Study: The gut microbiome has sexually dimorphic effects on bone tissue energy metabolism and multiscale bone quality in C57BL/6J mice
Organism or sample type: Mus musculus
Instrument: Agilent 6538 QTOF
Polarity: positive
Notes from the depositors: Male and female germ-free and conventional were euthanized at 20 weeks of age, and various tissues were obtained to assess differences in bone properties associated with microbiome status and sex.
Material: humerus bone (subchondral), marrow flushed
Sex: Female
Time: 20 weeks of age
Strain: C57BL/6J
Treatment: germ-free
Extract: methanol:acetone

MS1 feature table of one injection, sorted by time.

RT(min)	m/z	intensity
22.71	146.978	2.8e3
22.71	109.081	2.5e3
22.75	515.882	2.8e3
22.77	530.855	2.9e3
22.80	295.147	3.2e3
22.80	709.810	2.4e3
22.82	104.958	3.8e3
22.82	284.907	3.1e3
22.82	354.892	2.9e3
22.82	389.243	2.3e3
22.82	625.863	2.2e3
22.84	104.104	6.3e3
22.84	734.812	2.4e3
22.87	598.842	4.5e3
22.87	227.158	2.8e3
22.87	410.847	2.5e3
22.89	777.799	2.6e3
22.89	490.861	2.5e3
22.89	175.030	2.3e3
22.91	404.912	7.7e3
22.91	583.873	2.7e3
22.93	693.843	2.8e3
22.93	954.744	2.3e3
22.93	845.790	2.3e3
22.96	750.783	3.6e3
22.96	614.810	2.4e3
23.00	744.848	5.7e3
23.02	787.831	3.2e3
23.02	818.770	2.5e3
23.02	734.812	2.4e3
23.05	682.794	3.2e3
23.05	349.176	2.1e3
23.07	666.822	3.3e3
23.07	886.760	2.9e3
23.07	1236.717	2.2e3
23.14	162.996	4.0e3
23.16	490.861	2.9e3
23.16	175.030	2.4e3
23.16	718.845	2.3e3
23.23	666.831	3.5e3
23.27	422.875	4.1e3
23.27	651.855	3.3e3
23.30	139.117	4.3e3
23.30	666.822	2.9e3
23.32	162.996	3.8e3
23.34	734.812	2.4e3
23.34	228.949	2.3e3
23.37	870.781	3.2e3
23.39	762.809	3.8e3
23.39	437.190	3.5e3
23.41	556.848	7.2e3
23.41	626.838	3.3e3
23.41	447.901	3.3e3
23.48	854.815	3.6e3
23.48	1006.755	2.8e3
23.50	558.852	3.2e3
23.50	490.861	3.0e3
23.52	694.824	3.8e3
23.52	898.785	2.8e3
23.52	786.826	2.8e3
23.52	227.037	2.4e3
23.55	298.965	3.7e3
23.55	922.801	2.5e3
23.57	1032.761	5.0e3
23.57	354.892	3.1e3
23.59	1246.746	5.1e3
23.59	1236.718	3.2e3
23.59	635.874	2.4e3
23.61	431.913	3.0e3
23.64	556.848	7.8e3
23.64	139.100	5.9e3
23.64	948.804	4.4e3
23.64	938.770	3.1e3
23.66	896.784	7.1e3
23.66	964.773	6.0e3
23.66	1314.734	3.6e3
23.66	106.955	2.9e3
23.68	1178.759	5.9e3
23.68	966.774	2.7e3
23.68	1304.705	2.5e3
23.68	1152.764	2.4e3
23.71	744.848	6.7e3
23.71	336.925	6.6e3
23.71	1084.777	3.4e3
23.71	839.831	3.2e3
23.71	295.147	3.0e3
23.71	990.787	2.6e3
23.71	771.845	2.6e3
23.71	1074.742	2.6e3
23.71	1142.728	2.3e3
23.71	666.822	2.2e3
23.71	1059.779	2.0e3
23.73	1110.775	7.4e3
23.73	1100.748	4.3e3
23.73	1016.790	3.7e3
23.73	1168.733	3.5e3
23.73	830.796	3.2e3
23.73	124.160	3.0e3
23.73	558.852	2.7e3
23.73	101.114	2.6e3
